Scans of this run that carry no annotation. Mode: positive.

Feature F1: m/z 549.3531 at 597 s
147.118	8
254.136	9
283.185	9
305.144	8
358.268	9
390.206	9
497.288	12
514.399	9
547.392	8
549.353	100

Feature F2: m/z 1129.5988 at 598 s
367.329	19
785.274	100
786.177	9
786.274	75
787.276	13
788.291	7
801.246	14
802.250	8
804.275	8
1129.600	19

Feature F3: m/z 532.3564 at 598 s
226.947	9
362.939	7
399.242	7
465.216	8
521.352	10
524.552	6
529.869	10
530.386	10
530.460	7
532.359	100

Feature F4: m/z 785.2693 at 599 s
252.153	3
344.258	3
368.209	3
763.295	4
766.435	4
781.328	4
782.330	3
782.514	3
783.546	4
785.271	100

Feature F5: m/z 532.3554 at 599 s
142.938	5
210.113	5
341.343	5
354.345	5
465.219	10
521.874	8
521.910	5
529.366	8
530.372	9
532.356	100

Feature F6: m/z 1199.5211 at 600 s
619.245	100
620.246	48
621.251	19
622.247	8

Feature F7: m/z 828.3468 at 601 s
224.108	10
266.072	11
480.542	10
753.520	14
785.284	14
824.533	43
825.538	21
825.694	10
826.525	15
828.347	100

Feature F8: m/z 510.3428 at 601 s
133.091	6
232.126	7
329.238	6
373.212	9
460.891	6
471.113	9
502.350	6
507.484	5
508.579	36
510.346	100

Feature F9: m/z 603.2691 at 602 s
311.165	7
376.238	3
487.186	4
543.245	4
600.438	5
600.531	3
601.311	3
601.424	3
601.474	4
603.271	100

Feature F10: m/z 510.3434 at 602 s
210.115	8
226.948	6
233.040	6
371.159	4
381.792	4
408.818	4
486.339	4
499.855	6
508.577	24
510.344	100

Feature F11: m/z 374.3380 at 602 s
153.099	10
161.093	6
207.005	7
233.060	6
269.988	6
306.891	6
314.201	7
333.273	5
374.339	100

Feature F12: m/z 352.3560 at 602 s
111.061	5
163.143	5
199.189	4
216.924	5
262.148	5
312.161	5
313.284	9
319.124	5
331.300	7
352.355	100

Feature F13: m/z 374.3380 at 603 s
159.081	3
245.731	4
247.162	3
254.059	3
272.135	3
278.140	3
302.168	2
316.208	3
372.250	3
374.339	100

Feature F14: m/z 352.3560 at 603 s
107.085	5
114.091	6
135.123	6
143.123	6
170.154	6
198.184	5
216.927	5
251.155	6
331.301	8
352.356	100

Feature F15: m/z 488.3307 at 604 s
144.077	8
173.140	8
210.119	10
232.125	8
243.145	8
307.132	12
461.793	12
477.340	9
485.340	12
488.330	100

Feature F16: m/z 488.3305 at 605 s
112.123	5
148.073	4
232.132	4
457.336	6
464.326	4
473.735	4
477.346	9
477.851	5
478.340	5
488.332	100

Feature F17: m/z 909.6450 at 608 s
226.950	14
228.137	8
437.186	7
455.859	8
694.825	8
740.528	9
820.957	8
865.484	8
895.651	8
909.643	100

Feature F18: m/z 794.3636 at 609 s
203.056	6
323.226	7
402.370	6
430.285	7
446.365	6
516.234	7
582.387	9
681.305	11
791.530	9
794.369	100

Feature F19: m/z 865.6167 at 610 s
182.899	11
209.110	10
226.954	20
252.871	14
489.374	10
557.293	11
794.369	12
861.685	13
863.630	13
865.621	100

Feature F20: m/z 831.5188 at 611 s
195.074	11
226.952	11
314.283	11
497.307	25
667.469	10
703.449	16
704.444	17
785.482	31
786.482	19
831.521	100

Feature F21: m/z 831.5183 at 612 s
158.966	17
226.948	10
243.954	7
313.275	9
315.105	9
499.313	8
743.496	9
785.479	37
813.514	13
831.522	100

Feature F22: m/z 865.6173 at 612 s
158.969	10
226.953	17
259.033	11
270.991	12
320.854	15
476.342	12
482.828	10
565.802	11
837.465	12
865.622	100

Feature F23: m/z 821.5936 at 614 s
165.084	10
208.851	9
226.947	13
231.104	10
255.100	15
267.154	10
393.282	10
469.928	10
819.603	10
821.594	100

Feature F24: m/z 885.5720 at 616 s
301.138	6
410.468	4
413.265	47
414.269	7
494.568	14
495.299	100
495.564	7
496.303	40
497.304	8
885.576	7

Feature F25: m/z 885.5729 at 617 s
164.101	4
303.146	5
410.468	10
413.265	28
414.267	6
474.111	5
494.570	27
495.301	100
495.572	6
496.304	27

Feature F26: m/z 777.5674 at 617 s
177.166	7
226.952	11
249.924	8
355.359	7
385.273	6
412.248	8
452.268	7
774.512	17
775.521	10
777.570	100

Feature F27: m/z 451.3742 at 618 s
189.995	2
197.116	2
235.043	2
369.231	2
381.290	3
413.266	8
414.263	2
431.286	2
449.282	3
451.377	100

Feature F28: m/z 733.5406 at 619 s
226.947	23
263.123	7
273.119	7
311.235	7
338.346	8
457.851	7
494.575	8
650.426	8
730.506	7
733.542	100

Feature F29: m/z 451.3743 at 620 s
216.921	3
225.126	4
226.951	5
228.233	3
377.297	3
381.299	3
386.226	3
398.704	3
413.261	4
451.375	100

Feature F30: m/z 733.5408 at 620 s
226.949	21
294.953	7
298.275	6
413.253	7
467.271	8
621.906	8
679.958	7
721.475	6
730.979	6
733.542	100

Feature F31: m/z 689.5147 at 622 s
158.960	6
293.283	4
352.811	5
386.342	5
430.899	6
550.097	5
686.424	7
686.582	6
687.493	5
689.511	100

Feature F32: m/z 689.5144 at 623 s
169.177	5
173.101	5
264.127	6
284.811	5
299.197	5
652.455	5
686.300	6
686.445	7
687.437	6
689.514	100

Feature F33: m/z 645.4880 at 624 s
110.115	6
158.963	7
226.951	12
334.279	8
442.867	8
642.428	7
642.443	7
643.286	19
643.480	10
645.491	100

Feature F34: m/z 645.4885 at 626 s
158.963	4
226.950	8
235.134	4
333.277	4
341.214	4
430.917	4
442.865	7
643.285	34
643.932	5
645.490	100

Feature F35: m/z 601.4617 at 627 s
226.954	17
279.191	8
362.922	7
376.236	8
465.212	7
598.402	7
598.890	15
599.424	12
599.467	7
601.465	100

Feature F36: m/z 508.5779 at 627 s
226.948	10
233.042	8
306.898	13
335.194	10
371.817	8
445.814	8
469.355	11
506.481	10
506.564	13
508.580	100

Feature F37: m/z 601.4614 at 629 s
145.102	6
226.952	18
275.211	5
333.142	5
362.924	6
532.357	5
583.469	5
599.399	10
599.483	9
601.466	100

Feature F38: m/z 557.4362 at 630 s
216.927	4
311.108	4
346.789	5
352.801	4
478.425	4
517.442	4
554.478	4
554.520	6
555.416	4
557.436	100

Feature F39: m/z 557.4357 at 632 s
189.041	2
279.193	7
284.909	2
420.881	2
554.365	3
554.870	6
555.369	5
555.456	2
555.858	3
557.437	100

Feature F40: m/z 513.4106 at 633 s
226.955	3
262.893	2
306.899	5
308.891	4
510.341	3
510.848	6
511.305	5
511.354	3
511.395	3
513.410	100

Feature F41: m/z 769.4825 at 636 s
226.951	12
362.923	6
491.261	13
492.261	6
498.901	14
520.298	5
566.879	6
765.547	7
766.553	6
769.484	100

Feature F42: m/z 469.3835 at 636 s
172.116	14
192.063	9
217.123	8
431.371	8
466.535	63
466.823	9
467.289	13
467.534	49
467.662	10
469.383	100

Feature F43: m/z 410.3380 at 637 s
109.096	6
146.992	6
234.896	5
273.970	4
299.221	4
310.132	4
344.257	5
387.470	5
390.241	5
410.337	100

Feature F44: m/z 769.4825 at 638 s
158.962	6
226.953	17
362.923	7
430.916	11
491.262	8
498.906	10
519.298	7
566.892	11
766.533	8
769.486	100

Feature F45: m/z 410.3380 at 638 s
158.964	8
159.119	9
293.312	9
320.335	8
336.255	7
377.383	8
386.853	8
410.340	100

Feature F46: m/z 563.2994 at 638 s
226.949	10
362.928	10
430.920	6
435.251	18
448.218	5
461.238	7
535.284	15
535.300	11
536.310	8
563.303	100

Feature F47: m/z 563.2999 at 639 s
226.952	6
362.928	3
430.910	3
435.253	6
447.217	4
461.234	2
462.238	3
535.271	5
535.310	7
563.303	100

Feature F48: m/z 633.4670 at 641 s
158.966	16
226.954	55
362.926	34
376.230	16
430.916	30
498.900	11
630.450	16
631.407	12
631.450	12
633.468	100

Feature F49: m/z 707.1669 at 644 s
216.923	9
219.051	9
307.230	9
347.805	9
430.918	11
500.603	9
566.890	9
704.449	10
704.805	10
707.171	100

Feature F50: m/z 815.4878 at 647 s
158.965	4
226.952	13
362.927	4
389.212	3
419.243	3
421.246	3
617.362	3
812.554	4
812.602	4
815.492	100

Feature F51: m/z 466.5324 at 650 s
184.886	6
226.951	9
249.150	3
452.453	3
462.311	3
463.288	3
463.380	3
464.325	4
464.377	5
466.535	100

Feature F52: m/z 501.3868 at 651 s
149.111	9
158.962	21
175.076	12
184.885	10
226.951	100
320.861	15
325.248	9
362.930	11
499.360	12
501.387	21

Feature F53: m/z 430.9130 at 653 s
158.964	22
182.899	8
196.131	7
226.068	8
226.951	100
227.080	8
388.855	8
413.351	9
428.317	7
429.368	12

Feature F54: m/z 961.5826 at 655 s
226.954	11
347.134	4
659.360	11
660.373	7
705.351	11
706.350	7
799.540	6
800.530	4
906.767	4
961.588	100

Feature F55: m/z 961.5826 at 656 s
158.965	5
226.952	32
377.189	5
430.917	5
497.302	5
659.359	9
798.035	5
799.544	6
823.514	6
961.588	100

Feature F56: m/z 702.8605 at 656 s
158.964	35
226.952	68
362.924	36
400.216	13
430.913	100
498.900	19
566.887	15
568.902	13
700.465	14
701.354	14

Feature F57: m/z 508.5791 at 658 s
142.937	5
197.093	3
256.295	4
306.899	4
414.780	4
484.590	4
488.445	4
506.568	4
506.816	3
508.582	100

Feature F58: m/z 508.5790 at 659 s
95.084	6
227.984	7
257.261	6
257.302	7
306.900	17
369.357	7
371.153	7
450.817	6
506.414	7
508.582	100

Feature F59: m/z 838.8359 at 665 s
158.962	24
226.951	100
362.924	31
430.918	31
566.893	44
634.879	37
702.854	36
770.854	20
835.559	61
836.553	55

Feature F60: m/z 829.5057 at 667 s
158.965	11
226.955	11
284.955	9
374.277	9
402.276	8
614.449	10
756.549	10
757.549	9
827.705	8
829.504	100

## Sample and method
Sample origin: Cyanobacteria
Instrument: maXis
Preparation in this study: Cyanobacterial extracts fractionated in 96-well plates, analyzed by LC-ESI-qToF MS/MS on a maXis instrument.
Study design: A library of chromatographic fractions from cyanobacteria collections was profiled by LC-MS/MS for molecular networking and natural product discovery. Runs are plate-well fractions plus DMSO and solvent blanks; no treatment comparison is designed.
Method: LC-ESI-qToF MS/MS, maXis
Study: Cyanobacteria
